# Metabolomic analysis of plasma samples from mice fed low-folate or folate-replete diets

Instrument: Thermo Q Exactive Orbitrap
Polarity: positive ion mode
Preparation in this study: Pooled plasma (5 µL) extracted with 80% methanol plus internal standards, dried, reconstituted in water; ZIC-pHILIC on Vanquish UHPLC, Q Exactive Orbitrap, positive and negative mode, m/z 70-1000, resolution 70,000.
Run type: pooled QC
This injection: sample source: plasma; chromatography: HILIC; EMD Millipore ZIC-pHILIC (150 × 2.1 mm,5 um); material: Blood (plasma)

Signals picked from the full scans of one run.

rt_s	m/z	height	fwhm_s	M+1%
352	800.614	1.4e5	10	-
352	212.176	1.3e5	13	-
352	204.177	1.3e5	12	-
352	227.102	1.1e5	17	-
352	204.068	1.0e5	8	-
352	77.073	1.0e5	14	-
353	137.046	1.1e6	3	-
353	204.044	5.6e5	9	-
353	204.104	2.2e5	7	-
353	204.155	1.8e5	16	-
353	677.210	1.1e5	23	-
353	759.534	1.1e5	7	-
353	180.102	1.1e5	24	-
353	185.092	1.0e5	8	-
353	109.076	1.0e5	20	-
353	325.053	9.7e4	14	-
355	835.074	8.8e5	31	63
355	204.198	6.1e5	16	-
355	186.112	5.0e5	19	-
355	237.911	2.1e5	8	-
355	204.097	1.5e5	9	-
355	84.396	1.1e5	7	-
355	208.154	1.0e5	22	-
355	204.093	1.0e5	12	-
355	76.058	9.5e4	14	-
355	773.586	8.1e4	15	-
356	121.028	3.0e5	20	-
356	102.091	2.4e5	7	-
356	115.087	1.2e5	20	-
356	76.093	9.0e4	9	-
356	196.061	8.8e4	8	-
356	140.082	8.2e4	7	-
357	212.084	3.6e5	16	-
357	175.090	1.2e5	45	-
357	269.124	1.2e5	16	-
357	420.332	9.3e4	48	-
357	161.096	8.8e4	27	-
358	172.170	9.8e5	26	-
358	167.081	3.7e5	17	-
358	100.112	2.3e5	20	-
358	219.195	1.5e5	29	-
358	210.113	1.3e5	15	-
358	151.097	1.2e5	23	-
358	211.169	1.1e5	14	-
358	271.167	9.2e4	7	-
358	229.199	8.9e4	9	-
359	205.121	8.4e5	16	-
359	834.760	4.2e5	9	-
359	160.133	3.6e5	13	-
359	128.071	1.3e5	17	-
359	168.066	1.2e5	20	-
359	143.082	1.1e5	31	-
359	142.123	1.0e5	14	-
359	92.639	1.0e5	14	-
360	116.071	7.7e5	20	-
360	168.090	6.4e5	18	-
360	87.399	2.8e5	16	-
360	829.752	2.2e5	13	-
360	841.066	1.9e5	22	-
360	91.971	1.9e5	40	-
360	131.053	1.3e5	7	-
360	91.075	8.8e4	7	-
360	336.180	8.5e4	17	-
362	168.077	1.1e6	19	-
362	204.131	1.0e6	20	-
362	204.110	8.1e5	19	-
362	84.044	4.8e5	14	-
362	204.139	3.8e5	15	-
362	400.244	3.1e5	97	-
362	250.074	2.1e5	15	-
362	123.040	2.0e5	18	-
362	621.564	1.5e5	6	-
362	394.189	1.4e5	23	-
362	87.510	1.2e5	15	-
362	203.184	1.1e5	12	-
362	90.065	9.7e4	18	-
362	126.055	9.4e4	16	-
363	158.081	1.7e5	67	-
363	127.073	1.5e5	18	-
363	84.396	1.4e5	9	-
363	92.083	1.2e5	6	-
363	284.124	1.0e5	24	-
363	281.149	9.1e4	22	-
364	829.419	5.0e5	28	-
364	132.098	4.1e5	11	-
364	92.008	2.5e5	47	-
364	134.118	2.2e5	29	-
364	84.508	1.9e5	38	-
364	165.088	1.8e5	15	-
364	193.095	1.5e5	35	-
365	193.155	1.2e6	13	-
365	132.095	9.7e5	15	-
365	193.134	4.4e5	26	-
365	86.098	4.0e5	8	-
365	86.099	2.8e5	14	-
365	272.143	2.6e5	19	-
365	873.116	2.4e5	11	-
365	132.063	2.0e5	15	-
365	445.165	1.8e5	58	-
365	842.401	1.8e5	26	-
365	186.160	1.8e5	9	-
365	84.283	1.7e5	78	-
365	735.572	1.4e5	26	-
365	380.173	1.2e5	28	-
365	116.115	9.5e4	7	-
366	785.587	1.1e6	104	-
366	428.204	3.4e5	13	-
366	133.099	3.0e5	15	-
366	80.049	2.8e5	9	-
366	74.087	1.6e5	15	-
366	206.140	1.1e5	15	-
367	118.093	5.8e5	19	-
367	106.086	5.0e5	19	-
367	156.077	4.6e5	15	-
367	159.028	3.9e5	18	-
367	91.107	3.5e5	14	-
367	813.682	3.3e5	51	-
367	137.027	2.3e5	18	-
367	321.201	2.0e5	11	-
367	87.093	2.0e5	16	-
367	384.220	1.6e5	33	-
367	245.186	1.2e5	11	-
367	84.620	9.0e4	18	-
369	115.112	1.0e6	393	-
369	270.091	8.6e5	19	-
369	118.078	4.0e5	11	-
369	184.064	3.0e5	15	-
369	269.080	2.1e5	11	-
369	131.090	1.7e5	33	-
370	212.105	5.1e5	14	-
370	118.080	4.6e5	13	-
370	873.784	3.3e5	12	153
370	137.088	2.5e5	19	-
370	132.142	2.3e5	18	-
370	137.003	2.1e5	20	-
370	86.951	1.4e5	19	-
371	138.043	8.6e5	18	-
371	132.096	6.6e5	12	-
371	537.169	4.6e5	9	-
371	177.088	4.5e5	18	-
371	365.207	4.1e5	37	-
371	502.158	3.5e5	26	-
371	87.399	3.2e5	15	-
371	836.410	3.1e5	29	-
371	621.313	2.6e5	28	-
371	874.785	2.6e5	38	-
371	400.182	2.4e5	15	-
371	87.510	1.9e5	13	-
371	621.565	1.8e5	7	-
371	733.255	1.8e5	18	-
371	92.007	1.7e5	32	-
371	292.066	1.6e5	6	-
372	747.270	6.2e5	18	47
372	138.116	6.1e5	15	-
372	212.085	5.3e5	25	-
372	139.050	3.3e5	21	-
372	145.986	3.0e5	100	-
372	110.071	2.8e5	18	-
372	575.124	2.0e5	12	-
372	115.075	1.9e5	42	-
372	178.107	1.8e5	18	-
372	270.085	1.6e5	19	-
373	383.217	6.9e5	104	-
373	392.287	4.9e5	356	-
373	111.044	3.0e5	15	-
373	212.011	2.7e5	12	-
373	123.964	2.2e5	70	-
373	236.073	2.1e5	30	-
373	245.149	1.9e5	29	-
373	421.200	1.8e5	36	-
373	152.082	1.6e5	11	-
374	762.589	6.8e5	103	-
374	332.096	5.1e5	16	-
374	185.165	4.7e5	25	-
374	134.081	4.3e5	15	-
374	136.097	3.3e5	18	-
374	309.042	3.0e5	20	-
374	327.008	2.9e5	274	-
374	627.534	1.6e5	12	-
374	151.097	1.0e5	12	-
376	118.053	9.0e5	18	-
376	199.181	8.7e5	27	-
376	155.107	4.4e5	64	-
376	215.103	2.1e5	30	-
376	86.951	1.5e5	11	-
377	895.777	4.0e5	15	108
377	433.331	3.8e5	310	-
377	790.620	2.4e5	34	-
377	232.129	2.1e5	13	-
377	237.911	1.7e5	11	-
378	134.035	1.1e6	6	-
378	128.071	7.6e5	19	-
378	763.593	2.5e5	13	-
378	148.060	2.5e5	16	-
378	422.184	1.6e5	35	-
378	265.155	1.6e5	22	-
378	168.066	1.4e5	15	-
378	219.098	1.3e5	8	-
379	117.057	4.0e5	7	-
379	150.052	3.2e5	9	-
379	124.059	2.6e5	15	-
379	207.103	2.6e5	5	-
380	146.081	3.9e5	21	-
380	291.155	3.7e5	19	-
380	836.609	3.6e5	57	47
380	244.056	2.4e5	19	-
380	84.396	2.0e5	19	-
380	165.088	1.8e5	62	-
380	833.586	1.8e5	67	-
380	811.664	1.5e5	12	-
380	200.184	1.4e5	9	-
380	203.103	1.2e5	12	-
380	147.984	1.1e5	9	-
381	188.001	4.6e5	14	-
381	734.568	3.1e5	81	-
381	151.055	2.2e5	15	-
381	249.185	1.5e5	8	-
381	133.073	1.3e5	12	-
383	267.134	9.3e5	19	24
383	789.617	6.8e5	86	-
383	115.054	5.7e5	8	-
383	151.058	4.6e5	12	-
383	878.437	4.3e5	18	-
383	205.105	4.2e5	21	-
383	496.340	4.0e5	55	-
383	87.399	3.8e5	12	-
383	87.026	3.7e5	18	-
383	212.177	3.1e5	27	-
383	108.060	2.4e5	14	-
383	84.508	2.2e5	32	-
383	211.980	1.7e5	19	-
383	283.140	1.7e5	8	-
383	219.174	1.3e5	18	-
383	91.040	1.2e5	9	-
384	130.065	1.1e6	16	-
384	212.106	6.3e5	13	-
384	813.618	6.2e5	87	-
384	107.065	4.7e5	16	-
384	765.226	3.9e5	19	65
384	896.781	3.7e5	9	-
384	186.124	3.6e5	88	-
384	157.072	2.8e5	18	-
384	614.180	2.1e5	33	-
384	166.053	2.1e5	13	-
384	125.000	1.8e5	15	-
384	111.059	1.8e5	15	-
384	745.218	1.6e5	21	-
384	90.066	1.5e5	23	-
384	91.054	1.4e5	14	-
384	87.175	1.1e5	9	-
385	249.061	1.1e6	22	17
385	143.073	1.1e6	16	14
385	142.065	7.7e5	16	-
385	117.057	7.2e5	6	-
385	189.068	6.8e5	16	-
385	206.095	6.6e5	13	-
385	140.044	6.4e5	14	-
385	134.031	3.1e5	15	-
385	253.007	2.7e5	20	-
385	84.081	2.4e5	11	-
385	431.169	2.3e5	16	-
385	814.685	1.9e5	42	-
385	520.340	1.9e5	38	-
385	410.105	1.8e5	21	-
385	475.132	1.3e5	16	-
386	416.185	5.7e5	22	-
386	283.074	2.8e5	8	-
386	771.239	2.6e5	22	-
386	155.075	2.4e5	15	-
386	186.160	2.0e5	74	-
386	416.028	1.9e5	19	-
386	140.118	1.7e5	86	-
386	213.113	1.6e5	52	-
386	158.076	1.5e5	15	-
386	135.107	1.5e5	15	-
386	190.050	1.1e5	18	-
386	105.052	1.0e5	9	-
387	149.117	1.1e6	483	-
387	155.045	9.5e5	22	-
387	205.087	7.4e5	20	-
387	188.004	6.2e5	14	-
387	160.076	5.3e5	18	-
387	115.054	5.2e5	8	-
387	142.069	4.8e5	15	-
387	896.445	3.4e5	16	-
387	329.005	3.2e5	55	-
387	814.626	2.9e5	61	-
387	836.076	2.8e5	8	-
387	205.021	2.8e5	18	-
387	74.023	2.3e5	19	-
387	800.615	1.9e5	19	-
387	109.040	1.5e5	11	-
388	271.201	9.6e5	16	-
388	207.104	4.3e5	8	-
388	877.768	4.1e5	12	-
388	757.397	2.4e5	32	-
388	735.572	2.3e5	29	-
388	81.045	2.0e5	22	-
388	396.168	1.5e5	32	-
388	208.108	1.4e5	8	-
388	447.346	1.4e5	12	-
388	262.129	1.3e5	27	-
388	434.038	1.2e5	14	-
390	820.266	8.6e5	24	-
390	188.082	3.8e5	18	-
390	188.057	2.9e5	13	-
390	460.149	2.1e5	25	-
390	217.107	1.7e5	60	-
390	587.307	1.5e5	11	-
390	175.090	1.5e5	11	-
390	89.038	1.2e5	13	-
390	188.051	1.1e5	8	-
391	103.955	4.1e5	74	-
391	212.128	1.4e5	18	-
391	188.099	1.3e5	14	-
391	394.189	1.1e5	13	-
392	239.139	8.4e5	102	-
392	312.111	4.8e5	15	-
392	87.399	3.2e5	32	-
392	334.093	2.3e5	8	-
392	188.086	2.1e5	15	-
392	318.125	2.1e5	15	-
392	203.139	2.0e5	20	-
392	135.096	1.7e5	12	-
392	84.396	1.6e5	7	-
392	265.035	1.5e5	22	-
392	74.060	1.4e5	42	-
392	136.076	9.4e4	12	-
393	282.119	1.0e6	18	-
393	212.015	3.0e5	39	-
393	927.017	2.3e5	7	153
393	218.175	2.3e5	14	-
393	176.128	2.2e5	19	-
393	272.205	2.1e5	18	-
393	214.144	1.8e5	21	-
393	417.188	1.7e5	7	-
393	150.077	1.4e5	9	-
393	757.555	9.0e4	11	-
394	212.087	7.3e5	38	-
394	870.847	5.8e5	6	-
394	212.104	5.8e5	38	-
394	821.268	4.6e5	27	-
394	752.661	2.2e5	5	-
394	187.108	2.0e5	17	-
394	842.401	1.7e5	22	-
394	627.534	1.6e5	7	-
394	188.092	1.6e5	31	-
394	811.665	1.5e5	15	-
394	926.905	1.4e5	9	-
394	498.137	1.3e5	19	-
394	262.176	1.3e5	6	-
394	303.155	1.1e5	17	-
394	277.199	1.0e5	19	-
396	168.069	5.1e5	53	-
396	835.076	3.0e5	20	-
396	257.149	2.8e5	53	-
396	190.098	1.2e5	13	-
396	163.075	1.0e5	35	-
396	140.082	9.5e4	9	-
396	135.143	8.2e4	12	-
397	144.066	4.0e5	18	-
397	139.050	3.2e5	6	-
397	232.174	1.7e5	19	-
397	324.845	1.4e5	33	-
397	837.614	1.2e5	18	-
397	312.120	1.2e5	14	-
397	174.112	1.2e5	20	-
397	353.207	9.4e4	8	-
398	118.123	8.8e5	5	-
398	276.196	4.7e5	87	-
398	212.082	3.3e5	22	-
398	752.803	2.4e5	7	-
398	835.018	2.3e5	13	-
398	822.271	1.9e5	17	-
398	172.153	1.2e5	27	-
398	157.097	1.1e5	15	-
398	283.123	1.0e5	12	-
398	186.113	8.5e4	8	-
399	927.129	4.5e5	8	-
399	121.966	3.6e5	71	-
399	199.064	3.3e5	13	-
399	237.911	2.1e5	44	-
399	829.418	1.9e5	12	-
399	282.049	1.5e5	12	-
400	231.170	1.1e6	21	-
400	235.913	8.2e5	40	-
400	194.085	7.5e5	95	-
400	455.180	6.9e5	14	-
400	172.061	5.1e5	14	-
400	212.177	3.4e5	28	-
400	194.129	3.1e5	20	-
400	126.055	2.6e5	21	-
400	835.117	1.8e5	11	-
401	487.178	1.1e6	12	22
401	204.087	5.8e5	18	-
401	130.061	3.5e5	13	-
401	186.076	2.6e5	22	-
401	222.097	2.1e5	19	-
401	154.044	1.9e5	58	-
401	790.620	1.9e5	45	-
